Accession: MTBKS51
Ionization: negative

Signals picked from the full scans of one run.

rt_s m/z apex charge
1142 156.896 7.1e0 -
1142 152.905 1.0e1 -
1142 105.939 7.1e0 -
1143 173.874 1.9e1 -
1143 183.020 1.7e1 -
1143 164.898 1.2e1 -
1143 101.946 6.4e0 -
1143 116.933 1.7e1 -
1143 118.998 1.2e1 -
1144 217.864 2.0e1 -
1144 103.921 1.4e1 -
1144 159.899 1.2e1 -
1145 469.802 1.0e1 -
1145 129.886 9.1e0 -
1145 136.913 8.6e0 -
1146 173.878 2.8e1 -
1146 145.879 5.2e0 -
1146 162.985 1.4e1 -
1146 134.988 1.4e1 -
1147 145.934 1.5e1 -
1148 118.993 8.1e0 -
1148 158.894 7.1e0 -
1149 162.989 1.7e1 -
1150 159.894 9.5e0 -
1150 150.916 6.7e0 -
1150 146.886 6.1e0 -
1151 173.873 1.8e1 -
1152 160.897 1.0e1 -
1153 118.996 1.2e1 -
1153 105.939 5.1e0 -
1154 206.973 2.2e1 -
1154 134.991 1.6e1 -
1154 178.849 8.1e0 -
1155 178.983 1.4e1 -
1155 162.901 1.7e1 -
1155 156.898 1.0e1 -
1156 217.866 1.8e1 -
1156 145.935 1.3e1 -
1156 218.878 1.1e1 -
1156 161.901 6.7e0 -
1158 103.924 2.0e1 -
1158 105.941 7.1e0 -
1159 173.880 1.7e1 -
1159 235.942 5.1e0 -
1160 160.898 9.8e0 -
1160 180.905 6.1e0 -
1161 174.882 1.0e1 -
1161 190.870 6.5e0 -
1161 134.993 1.4e1 -
1162 129.884 5.1e0 -
1163 159.897 1.2e1 -
1163 115.922 6.6e0 -
1164 116.934 1.5e1 -
1165 160.894 1.2e1 -
